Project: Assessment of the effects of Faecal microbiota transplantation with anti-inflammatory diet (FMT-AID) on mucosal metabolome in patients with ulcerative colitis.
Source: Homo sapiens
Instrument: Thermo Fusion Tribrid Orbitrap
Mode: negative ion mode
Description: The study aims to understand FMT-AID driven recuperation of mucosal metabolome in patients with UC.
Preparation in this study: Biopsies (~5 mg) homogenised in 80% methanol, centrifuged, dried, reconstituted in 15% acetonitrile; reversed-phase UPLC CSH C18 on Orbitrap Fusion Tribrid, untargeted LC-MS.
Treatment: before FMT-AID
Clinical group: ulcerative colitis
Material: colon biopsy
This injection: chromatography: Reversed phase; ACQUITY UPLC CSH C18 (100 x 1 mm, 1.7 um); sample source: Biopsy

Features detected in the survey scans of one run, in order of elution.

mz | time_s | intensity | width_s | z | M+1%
316.2131 | 548 | 1.9e4 | 20 | - | -
473.2393 | 548 | 1.3e4 | 7 | - | -
224.0565 | 548 | 1.3e4 | 9 | - | -
337.1661 | 548 | 1.2e4 | 21 | - | -
112.0232 | 548 | 1.1e4 | 442 | - | -
481.3126 | 548 | 1.0e4 | 18 | - | -
412.1923 | 548 | 1.0e4 | 34 | - | -
431.1713 | 550 | 9.1e4 | 7 | - | -
158.9785 | 550 | 5.9e4 | 62 | 1 | 18
193.9917 | 550 | 3.1e4 | 60 | - | -
475.1976 | 550 | 2.1e4 | 12 | - | -
255.0728 | 550 | 2.0e4 | 9 | - | -
267.0876 | 550 | 1.6e4 | 27 | - | -
162.9823 | 550 | 1.4e4 | 304 | - | -
183.1026 | 550 | 1.3e4 | 44 | - | -
130.9282 | 550 | 1.3e4 | 23 | - | -
353.1980 | 550 | 1.3e4 | 16 | - | -
261.1498 | 550 | 1.2e4 | 11 | - | -
365.1407 | 550 | 1.1e4 | 27 | - | -
374.9067 | 550 | 1.0e4 | 48 | - | -
159.9468 | 550 | 8.7e3 | 50 | - | -
288.9366 | 550 | 7.8e3 | 48 | - | -
225.1497 | 551 | 4.0e4 | 7 | - | -
237.1136 | 551 | 3.9e4 | 9 | - | -
211.1340 | 551 | 3.0e4 | 12 | - | -
383.2078 | 551 | 2.4e4 | 12 | - | -
327.1353 | 551 | 2.3e4 | 9 | - | -
102.9333 | 551 | 2.2e4 | 55 | - | -
291.1602 | 551 | 2.1e4 | 7 | - | -
297.1710 | 551 | 1.4e4 | 45 | - | -
328.1623 | 551 | 1.2e4 | 25 | - | -
195.0663 | 551 | 1.1e4 | 117 | - | -
267.1240 | 551 | 1.1e4 | 11 | - | -
369.1745 | 551 | 9.3e3 | 20 | - | -
154.0145 | 551 | 7.7e3 | 11 | - | -
241.1447 | 553 | 6.9e4 | 9 | - | -
294.1713 | 553 | 3.9e4 | 7 | - | -
379.1562 | 553 | 3.8e4 | 25 | - | -
198.9316 | 553 | 3.0e4 | 60 | - | -
226.9661 | 553 | 2.5e4 | 50 | - | -
371.2440 | 553 | 2.5e4 | 14 | - | -
415.2703 | 553 | 2.3e4 | 9 | - | -
199.1340 | 553 | 2.3e4 | 12 | - | -
357.0619 | 553 | 2.1e4 | 7 | - | -
315.1351 | 553 | 1.3e4 | 20 | - | -
535.3103 | 553 | 1.1e4 | 20 | - | -
666.0602 | 553 | 9.8e3 | 11 | - | -
512.2688 | 553 | 9.5e3 | 11 | - | -
259.1553 | 553 | 9.4e3 | 30 | - | -
333.1353 | 553 | 8.8e3 | 27 | - | -
180.0666 | 553 | 7.7e3 | 21 | - | -
289.1059 | 555 | 8.0e4 | 7 | - | -
357.0933 | 555 | 6.4e4 | 7 | - | -
227.1290 | 555 | 5.7e4 | 12 | - | -
411.2390 | 555 | 4.1e4 | 11 | - | -
297.1346 | 555 | 3.4e4 | 7 | - | -
221.1184 | 555 | 1.9e4 | 18 | - | -
302.6337 | 555 | 1.7e4 | 20 | - | -
429.1953 | 555 | 1.6e4 | 43 | - | -
207.9676 | 555 | 9.3e3 | 57 | - | -
272.1869 | 557 | 6.6e4 | 7 | - | -
431.2287 | 557 | 5.9e4 | 7 | - | -
417.1896 | 557 | 4.1e4 | 9 | - | -
437.2159 | 557 | 3.9e4 | 9 | - | -
335.1016 | 557 | 3.3e4 | 7 | - | -
399.2026 | 557 | 3.0e4 | 9 | - | -
415.2339 | 557 | 2.8e4 | 5 | - | -
385.1789 | 557 | 2.3e4 | 9 | - | -
722.2053 | 557 | 1.9e4 | 9 | - | -
188.9515 | 557 | 1.6e4 | 11 | - | -
530.2869 | 557 | 1.4e4 | 21 | - | -
271.1553 | 557 | 1.4e4 | 16 | - | -
190.9486 | 557 | 1.2e4 | 9 | - | -
574.4227 | 557 | 1.1e4 | 11 | - | -
325.2022 | 557 | 9.4e3 | 25 | - | -
286.2025 | 559 | 7.1e4 | 7 | - | -
294.1842 | 559 | 6.4e4 | 7 | - | -
393.2283 | 559 | 4.9e4 | 16 | - | -
383.2441 | 559 | 4.8e4 | 11 | - | -
279.1603 | 559 | 2.6e4 | 5 | - | -
238.0722 | 559 | 2.4e4 | 21 | - | -
143.0712 | 559 | 2.1e4 | 93 | - | -
301.1658 | 559 | 1.4e4 | 14 | - | -
706.1738 | 559 | 1.2e4 | 21 | - | -
329.1146 | 559 | 1.0e4 | 7 | - | -
91.0049 | 560 | 4.1e4 | 21 | - | -
269.1396 | 560 | 2.9e4 | 14 | - | -
177.0920 | 560 | 2.7e4 | 16 | - | -
156.9963 | 560 | 8.3e3 | 32 | - | -
728.1557 | 562 | 9.4e4 | 9 | 1 | 40
315.1967 | 562 | 8.9e4 | 7 | - | -
650.1393 | 562 | 7.7e4 | 9 | 1 | 40
644.1936 | 562 | 5.1e4 | 9 | - | -
73.4634 | 562 | 4.0e4 | 7 | - | -
166.9985 | 562 | 3.5e4 | 144 | - | -
73.3526 | 562 | 3.0e4 | 7 | - | -
710.1504 | 562 | 2.2e4 | 7 | - | -
744.1203 | 562 | 2.2e4 | 9 | - | -
746.1137 | 562 | 1.8e4 | 7 | - | -
133.0141 | 562 | 1.8e4 | 9 | - | -
